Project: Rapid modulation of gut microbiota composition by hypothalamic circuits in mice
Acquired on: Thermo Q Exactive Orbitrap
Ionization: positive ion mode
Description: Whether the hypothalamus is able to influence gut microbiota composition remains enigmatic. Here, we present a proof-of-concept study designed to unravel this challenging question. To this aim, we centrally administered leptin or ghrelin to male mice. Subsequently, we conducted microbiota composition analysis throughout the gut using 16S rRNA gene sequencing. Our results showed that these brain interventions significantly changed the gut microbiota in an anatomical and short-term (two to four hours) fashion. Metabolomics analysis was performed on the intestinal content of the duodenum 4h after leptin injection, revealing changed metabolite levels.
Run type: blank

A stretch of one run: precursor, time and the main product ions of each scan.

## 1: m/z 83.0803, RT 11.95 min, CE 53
[76.2545 = 100%]

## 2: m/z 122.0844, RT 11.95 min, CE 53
[64.0129 = 9%; 71.9674 = 8%; 75.0757 = 100%; 80.9477 = 9%; 86.0122 = 7%; 91.9994 = 9%; 102.0092 = 8%; 107.0731 = 10%; 110.1092 = 10%; 122.0845 = 11%]

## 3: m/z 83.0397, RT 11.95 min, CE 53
[56.0498 = 51%; 61.4536 = 31%; 74.0963 = 100%; 79.6562 = 35%]

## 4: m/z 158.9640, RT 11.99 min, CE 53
[72.0446 = 76%; 90.9764 = 57%; 92.0017 = 100%; 114.0659 = 84%; 144.8927 = 57%]

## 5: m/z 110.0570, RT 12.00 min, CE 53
[63.0484 = 100%; 92.0466 = 12%]

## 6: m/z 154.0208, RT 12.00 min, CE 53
[60.0569 = 27%; 62.9821 = 23%; 63.9406 = 7%; 73.8870 = 8%; 75.0288 = 8%; 89.0550 = 100%; 107.0657 = 21%; 123.0072 = 32%; 136.0635 = 10%; 154.0209 = 14%]

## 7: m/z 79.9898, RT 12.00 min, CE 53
[51.7578 = 67%; 55.8246 = 81%; 56.7324 = 76%; 76.2210 = 100%]

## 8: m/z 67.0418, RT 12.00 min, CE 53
[56.9191 = 98%; 62.2251 = 98%; 62.2496 = 100%]

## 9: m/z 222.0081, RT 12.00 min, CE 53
[54.9472 = 13%; 60.9410 = 8%; 62.9821 = 24%; 70.9420 = 22%; 92.0037 = 27%; 123.0071 = 26%; 154.0210 = 100%; 180.9915 = 14%; 196.0322 = 10%]

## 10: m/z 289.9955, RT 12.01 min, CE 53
[61.9215 = 7%; 62.9819 = 23%; 123.0073 = 23%; 154.0207 = 100%; 179.0443 = 8%; 251.2469 = 8%; 259.0510 = 9%]

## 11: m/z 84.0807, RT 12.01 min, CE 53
[84.0447 = 71%; 84.0559 = 61%; 84.0638 = 48%; 84.0810 = 100%]

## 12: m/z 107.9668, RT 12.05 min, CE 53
[66.7767 = 60%; 70.9609 = 67%; 92.0042 = 100%; 104.2156 = 69%]

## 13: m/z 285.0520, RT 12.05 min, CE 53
[62.9820 = 29%; 92.0030 = 8%; 123.0070 = 26%; 154.0209 = 100%; 285.0534 = 24%]

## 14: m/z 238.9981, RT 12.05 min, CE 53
[62.9820 = 27%; 101.2890 = 11%; 120.6279 = 12%; 123.0076 = 15%; 154.0211 = 100%; 196.3351 = 16%]

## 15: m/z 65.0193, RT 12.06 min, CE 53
[54.5539 = 91%; 60.4027 = 98%; 62.1806 = 100%]

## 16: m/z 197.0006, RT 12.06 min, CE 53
[50.3523 = 22%; 52.0562 = 27%; 58.6637 = 27%; 92.0033 = 100%; 94.2264 = 37%; 180.2845 = 31%]

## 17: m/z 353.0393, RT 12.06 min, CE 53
[62.9820 = 36%; 92.0008 = 34%; 92.0059 = 28%; 123.0070 = 29%; 154.0211 = 100%; 196.0479 = 13%; 285.0532 = 41%; 312.1202 = 17%; 353.0404 = 23%]

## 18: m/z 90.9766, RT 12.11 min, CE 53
[50.0155 = 100%; 61.8858 = 59%; 66.0345 = 68%; 76.0185 = 60%; 87.0379 = 68%]

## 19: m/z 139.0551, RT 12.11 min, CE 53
[60.0704 = 8%; 68.9978 = 9%; 74.0867 = 10%; 77.0275 = 100%; 92.0029 = 16%; 92.0466 = 62%; 92.1102 = 84%]

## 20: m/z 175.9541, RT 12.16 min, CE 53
[70.6115 = 43%; 86.6893 = 64%; 92.0039 = 100%]

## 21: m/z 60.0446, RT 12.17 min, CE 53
[60.0447 = 9%; 60.0559 = 5%; 60.0811 = 100%]

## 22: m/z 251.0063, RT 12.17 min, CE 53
[51.9858 = 12%; 62.9821 = 25%; 76.9463 = 15%; 84.9155 = 16%; 84.9493 = 13%; 92.0017 = 38%; 133.1766 = 16%; 205.0010 = 100%]

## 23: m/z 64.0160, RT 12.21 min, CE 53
[59.1829 = 51%; 64.0183 = 100%]

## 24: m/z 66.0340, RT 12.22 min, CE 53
[50.4397 = 3%; 66.0340 = 100%]

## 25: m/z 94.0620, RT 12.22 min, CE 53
[52.0186 = 100%; 52.2621 = 42%; 59.1515 = 30%; 92.0031 = 66%]

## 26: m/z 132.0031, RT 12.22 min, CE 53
[50.9596 = 80%; 66.0515 = 78%; 92.0029 = 100%; 97.0030 = 83%; 109.0807 = 83%]

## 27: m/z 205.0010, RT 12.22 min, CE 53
[60.0877 = 64%; 90.0068 = 79%; 106.0849 = 81%; 128.0757 = 84%; 171.9688 = 82%; 205.0027 = 100%]

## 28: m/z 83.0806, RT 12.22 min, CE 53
[50.3928 = 98%; 54.0405 = 100%; 54.8664 = 93%; 55.6243 = 84%; 55.6751 = 89%; 63.8340 = 98%]

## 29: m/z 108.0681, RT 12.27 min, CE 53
[69.9026 = 51%; 81.0448 = 100%; 85.1049 = 54%; 92.0023 = 64%]

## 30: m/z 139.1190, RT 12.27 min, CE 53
[74.0868 = 7%; 77.0275 = 100%; 92.0464 = 59%; 92.1103 = 60%; 98.0600 = 4%]

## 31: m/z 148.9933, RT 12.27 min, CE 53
[73.3205 = 48%; 74.7171 = 49%; 83.3017 = 46%; 85.9268 = 48%; 92.0024 = 100%; 104.8139 = 60%; 107.8935 = 58%; 120.3155 = 52%]

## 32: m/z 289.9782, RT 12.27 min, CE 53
[62.9820 = 30%; 92.0048 = 29%; 99.0007 = 24%; 127.9504 = 19%; 150.0969 = 20%; 177.0229 = 23%; 205.0016 = 100%; 251.1106 = 23%; 257.2666 = 26%; 289.9787 = 24%]

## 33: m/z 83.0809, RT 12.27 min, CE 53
[50.3779 = 92%; 50.8062 = 77%; 57.2723 = 84%; 65.0875 = 100%; 67.2892 = 99%]

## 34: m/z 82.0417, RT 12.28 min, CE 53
[55.0011 = 41%; 55.0376 = 100%; 73.0204 = 46%; 79.9854 = 39%]

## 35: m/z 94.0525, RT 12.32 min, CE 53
[52.0187 = 100%; 63.6705 = 52%; 68.8200 = 51%; 75.8834 = 45%; 79.1591 = 58%; 79.2155 = 49%]

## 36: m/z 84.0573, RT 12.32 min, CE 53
[57.1832 = 55%; 62.7969 = 76%; 63.3672 = 76%; 84.0558 = 100%]

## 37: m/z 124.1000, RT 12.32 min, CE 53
[59.0682 = 35%; 77.0913 = 100%; 83.0607 = 13%; 92.0020 = 13%; 101.0073 = 12%]

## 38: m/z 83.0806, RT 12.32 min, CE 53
[59.9985 = 100%; 60.7424 = 99%; 69.6168 = 87%; 74.5182 = 90%]

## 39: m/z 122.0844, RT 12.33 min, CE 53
[75.0756 = 100%; 80.9482 = 17%; 122.0849 = 15%; 122.0883 = 14%]

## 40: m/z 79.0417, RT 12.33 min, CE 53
[52.0186 = 100%; 53.0023 = 5%; 63.9979 = 6%; 77.0423 = 4%; 79.0417 = 13%]

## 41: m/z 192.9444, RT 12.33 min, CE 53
[60.2661 = 74%; 81.3491 = 82%; 84.4994 = 88%; 86.6877 = 100%; 90.1283 = 90%; 113.0460 = 81%; 127.8483 = 88%; 143.6046 = 86%]

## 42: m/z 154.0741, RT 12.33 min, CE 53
[60.0568 = 19%; 76.9966 = 16%; 89.0548 = 100%; 107.0658 = 23%]

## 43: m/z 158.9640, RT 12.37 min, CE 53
[72.0449 = 54%; 90.9770 = 74%; 92.0029 = 100%; 131.0860 = 71%]

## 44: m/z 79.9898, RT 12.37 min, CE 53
[51.1932 = 84%; 53.0023 = 80%; 58.3320 = 87%; 60.1126 = 100%; 76.5412 = 84%]

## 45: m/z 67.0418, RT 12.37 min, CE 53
[58.8429 = 87%; 59.3386 = 85%; 64.2335 = 100%]

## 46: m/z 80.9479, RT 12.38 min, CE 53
[53.9979 = 35%; 54.0342 = 100%]

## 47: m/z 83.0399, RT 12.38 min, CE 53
[52.5361 = 84%; 61.5311 = 100%; 62.0303 = 91%]

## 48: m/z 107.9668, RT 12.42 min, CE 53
[50.5319 = 74%; 52.2374 = 73%; 65.5217 = 74%; 66.6174 = 74%; 67.0293 = 78%; 74.1818 = 72%; 77.7723 = 77%; 83.0513 = 100%]

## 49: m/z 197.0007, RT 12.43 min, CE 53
[72.9370 = 100%; 90.9466 = 66%; 118.0470 = 76%; 144.1557 = 71%; 156.0007 = 75%]

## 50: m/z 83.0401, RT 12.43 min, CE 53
[50.8271 = 79%; 51.4404 = 70%; 54.4610 = 78%; 72.9375 = 94%; 74.0967 = 100%]

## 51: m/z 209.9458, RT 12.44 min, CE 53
[77.5110 = 85%; 156.7769 = 100%]

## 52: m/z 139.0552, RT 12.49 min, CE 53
[77.0275 = 100%; 80.0251 = 7%; 92.0466 = 81%; 92.1104 = 44%]

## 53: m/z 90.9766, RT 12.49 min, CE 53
[50.0156 = 100%; 64.0800 = 82%; 72.9225 = 89%]

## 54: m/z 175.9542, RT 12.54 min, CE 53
[51.3512 = 55%; 56.8777 = 66%; 73.5216 = 64%; 92.0048 = 100%; 116.6155 = 68%]

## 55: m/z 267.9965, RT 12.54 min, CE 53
[62.9820 = 58%; 90.9770 = 97%; 92.0022 = 100%; 158.9642 = 45%; 183.0191 = 52%; 205.0008 = 86%; 232.8208 = 34%]

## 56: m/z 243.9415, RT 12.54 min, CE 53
[79.5979 = 52%; 83.4209 = 46%; 107.9671 = 100%; 229.0988 = 49%]

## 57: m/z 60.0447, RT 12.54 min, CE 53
[52.5386 = 12%; 60.0447 = 100%]

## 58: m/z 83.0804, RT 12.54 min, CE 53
[53.6639 = 83%; 54.0894 = 76%; 59.9691 = 82%; 65.7340 = 78%; 77.9183 = 100%]

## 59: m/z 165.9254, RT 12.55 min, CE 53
[59.5842 = 88%; 61.1911 = 88%; 83.5272 = 91%; 143.5898 = 100%]

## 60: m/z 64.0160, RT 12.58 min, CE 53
[51.1603 = 29%; 53.9415 = 29%; 58.6161 = 28%; 58.6323 = 30%; 58.8107 = 28%; 59.9025 = 31%; 64.0183 = 100%]
